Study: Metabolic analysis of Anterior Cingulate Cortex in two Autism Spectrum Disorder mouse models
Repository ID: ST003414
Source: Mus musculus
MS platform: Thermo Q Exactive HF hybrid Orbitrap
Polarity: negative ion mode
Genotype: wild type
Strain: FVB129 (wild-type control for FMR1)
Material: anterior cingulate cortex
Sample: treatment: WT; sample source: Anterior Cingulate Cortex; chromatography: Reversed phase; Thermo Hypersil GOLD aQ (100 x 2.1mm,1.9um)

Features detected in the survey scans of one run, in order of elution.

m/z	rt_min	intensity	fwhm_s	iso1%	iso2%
235.987	7.20	1.5e5	18	-	-
235.985	7.20	1.3e5	5	-	-
116.933	7.20	1.0e5	9	-	-
236.043	7.24	1.7e5	2	-	-
201.114	7.24	1.7e5	7	-	-
235.039	7.24	1.3e5	5	-	-
116.906	7.25	1.6e5	4	-	-
235.041	7.27	1.3e5	4	-	-
100.934	7.29	6.2e5	36	-	-
236.037	7.30	1.7e5	3	-	-
235.039	7.30	1.1e5	3	-	-
235.905	7.30	1.3e5	4	-	-
235.908	7.32	2.0e5	4	-	-
234.911	7.32	1.2e5	4	-	-
236.043	7.33	1.6e5	3	-	-
115.898	7.33	1.5e5	5	-	-
115.945	7.33	1.0e5	2	-	-
116.951	7.35	1.7e5	5	-	-
115.943	7.35	1.5e5	5	-	-
116.933	7.36	1.2e5	4	-	-
234.989	7.36	1.0e5	18	-	-
121.030	7.39	7.1e5	5	-	-
235.912	7.40	1.8e5	3	-	-
235.038	7.43	1.0e5	4	-	-
135.046	7.43	2.6e5	6	-	-
236.043	7.43	1.8e5	11	-	-
116.932	7.44	1.5e5	9	-	-
235.041	7.45	1.3e5	3	-	-
235.905	7.46	1.3e5	4	-	-
116.952	7.48	1.6e5	5	-	-
115.944	7.48	1.4e5	6	-	-
235.988	7.49	1.5e5	32	-	-
234.990	7.49	9.8e4	8	-	-
235.044	7.49	1.0e5	11	-	-
116.906	7.51	1.5e5	9	-	-
236.037	7.52	1.8e5	4	-	-
115.924	7.54	1.3e5	5	-	-
115.943	7.56	1.5e5	8	-	-
234.989	7.57	1.0e5	8	-	-
235.905	7.57	1.1e5	3	-	-
509.274	7.61	1.8e5	5	28	-
235.912	7.63	1.5e5	1	-	-
116.953	7.63	1.4e5	3	-	-
115.945	7.63	1.4e5	3	-	-
116.933	7.63	1.3e5	16	-	-
116.907	7.63	1.2e5	1	-	-
115.900	7.63	1.1e5	1	-	-
115.925	7.63	1.1e5	13	-	-
862.280	7.64	1.5e5	6	70	-
115.898	7.65	1.5e5	3	-	-
234.910	7.65	1.2e5	25	-	-
100.934	7.66	6.3e5	19	-	-
116.951	7.66	1.5e5	3	-	-
235.905	7.67	1.3e5	1	-	-
202.109	7.69	2.2e5	4	11	-
115.924	7.70	1.4e5	5	-	-
236.043	7.71	1.6e5	4	-	-
183.005	7.71	1.5e5	5	-	-
235.908	7.72	2.0e5	10	-	-
143.916	7.72	1.0e5	173	-	-
236.040	7.73	1.9e5	2	-	-
235.040	7.73	1.3e5	6	-	-
235.988	7.74	1.5e5	14	-	-
235.905	7.74	1.1e5	2	-	-
236.042	7.76	1.8e5	1	-	-
115.945	7.76	1.4e5	3	-	-
115.899	7.76	1.4e5	2	-	-
116.907	7.76	1.4e5	6	-	-
116.953	7.76	1.3e5	6	-	-
115.925	7.76	1.2e5	9	-	-
234.914	7.76	1.1e5	2	-	-
171.103	7.78	8.2e5	653	-	-
235.909	7.78	1.9e5	3	-	-
115.900	7.80	1.2e5	2	-	-
1183.786	7.81	1.9e5	5	118	-
1184.537	7.81	1.9e5	3	-	-
235.913	7.81	1.0e5	2	-	-
1184.036	7.82	2.8e5	5	-	-
122.033	7.83	1.0e5	14	-	-
235.908	7.88	2.0e5	6	-	-
116.906	7.88	1.6e5	6	-	-
235.987	7.88	1.4e5	7	-	-
698.386	7.91	1.6e5	5	43	-
115.944	7.92	1.6e5	5	-	-
115.899	7.92	1.6e5	4	-	-
116.907	7.92	1.5e5	4	-	-
235.906	7.93	1.5e5	2	-	-
234.988	7.94	1.0e5	7	-	-
920.727	7.94	1.0e5	4	109	-
115.898	7.94	1.7e5	3	12	-
116.931	7.95	1.3e5	1	-	-
115.943	7.96	1.6e5	6	-	-
599.288	7.99	2.0e5	4	59	-
236.039	8.01	1.9e5	7	-	-
235.988	8.01	1.6e5	28	-	-
116.951	8.01	1.6e5	9	-	-
115.944	8.02	1.7e5	3	-	-
235.042	8.02	1.3e5	4	-	-
116.932	8.03	1.4e5	3	-	-
185.155	8.03	1.4e5	658	-	-
115.925	8.03	1.1e5	8	-	-
200.130	8.03	2.0e5	4	-	-
100.934	8.05	7.9e5	8	-	-
116.907	8.05	1.6e5	5	-	-
116.933	8.07	1.3e5	6	-	-
236.093	8.09	2.2e5	4	-	-
235.044	8.09	9.9e4	6	-	-
236.043	8.11	1.5e5	6	-	-
235.040	8.11	1.2e5	9	-	-
116.931	8.13	1.6e5	1	-	-
115.924	8.13	1.6e5	2	-	-
116.933	8.16	1.2e5	6	-	-
236.036	8.16	1.5e5	11	-	-
115.943	8.18	1.8e5	2	14	-
116.951	8.18	1.6e5	5	-	-
115.924	8.18	1.5e5	3	-	-
145.087	8.18	1.3e5	10	-	-
115.898	8.20	1.7e5	5	-	-
116.905	8.20	1.6e5	2	-	-
168.103	8.20	1.2e5	4	-	-
116.932	8.21	1.5e5	7	-	-
235.910	8.22	1.9e5	15	-	-
115.899	8.22	1.8e5	6	-	-
116.906	8.22	1.6e5	4	-	-
234.912	8.22	1.2e5	25	-	-
375.132	8.23	1.6e5	5	-	-
121.030	8.24	6.9e5	216	-	-
115.077	8.24	5.9e5	9	8	-
255.089	8.24	2.2e5	5	-	-
889.906	8.25	1.0e5	5	-	-
115.924	8.26	1.4e5	3	-	-
889.404	8.27	1.0e5	4	60	-
100.934	8.28	8.6e5	15	-	-
115.899	8.28	1.9e5	8	-	-
384.939	8.29	1.4e5	312	-	-
564.285	8.30	3.3e5	4	60	-
115.943	8.30	1.8e5	3	-	-
116.951	8.30	1.7e5	3	-	-
235.912	8.30	1.3e5	2	-	-
1244.071	8.32	3.1e5	4	-	-
1243.820	8.32	1.4e5	4	-	-
115.924	8.32	1.3e5	3	-	-
1244.321	8.32	5.1e5	4	22	-
236.037	8.32	1.6e5	2	-	-
995.255	8.32	1.0e5	3	-	-
1244.822	8.33	3.5e5	4	-	-
710.753	8.33	1.4e5	3	-	-
710.896	8.33	9.8e4	5	-	-
1244.572	8.33	4.4e5	4	17	-
1245.073	8.33	2.2e5	5	-	-
710.609	8.33	1.2e5	4	-	-
236.043	8.34	1.6e5	8	-	-
116.907	8.34	1.3e5	2	-	-
151.040	8.34	1.1e5	256	-	-
283.257	8.35	1.5e5	2	-	-
829.212	8.35	9.8e4	4	-	-
235.909	8.35	1.9e5	10	-	-
680.849	8.35	9.8e4	6	98	-
235.912	8.36	1.4e5	1	-	-
115.943	8.36	1.9e5	4	-	-
116.951	8.36	1.4e5	4	-	-
235.988	8.37	1.5e5	16	-	-
234.909	8.37	1.0e5	3	-	-
115.898	8.37	1.9e5	3	-	-
116.907	8.40	1.4e5	2	-	-
235.040	8.40	1.3e5	4	-	-
116.906	8.43	1.5e5	3	-	-
159.103	8.44	1.1e5	9	-	-
516.269	8.45	2.5e5	4	-	-
235.912	8.45	1.5e5	2	-	-
115.900	8.45	1.4e5	2	-	-
116.907	8.47	1.5e5	2	-	-
116.952	8.47	1.6e5	12	-	-
235.040	8.48	1.4e5	4	-	-
100.934	8.50	9.4e5	14	-	-
116.906	8.50	1.6e5	2	-	-
115.898	8.51	2.0e5	3	-	-
115.925	8.53	2.0e5	5	-	-
383.941	8.53	1.7e5	299	-	-
116.932	8.53	1.6e5	3	-	-
235.912	8.53	1.5e5	3	-	-
236.042	8.54	1.8e5	4	-	-
115.945	8.54	1.7e5	4	-	-
235.042	8.55	1.4e5	3	-	-
234.911	8.57	1.1e5	4	-	-
115.899	8.57	1.9e5	6	-	-
235.909	8.57	1.8e5	4	-	-
116.906	8.57	1.5e5	7	-	-
358.199	8.58	1.1e5	4	-	-
116.931	8.62	1.5e5	2	-	-
115.898	8.64	1.9e5	1	-	-
234.912	8.64	1.1e5	5	-	-
236.043	8.65	1.6e5	5	-	-
173.119	8.65	2.8e5	5	13	-
255.227	8.65	1.5e5	2	-	-
115.917	8.66	9.8e4	7	-	-
235.988	8.67	1.3e5	19	-	-
116.952	8.68	1.5e5	6	-	-
1246.107	8.68	1.0e5	4	-	-
793.015	8.70	1.8e5	4	-	-
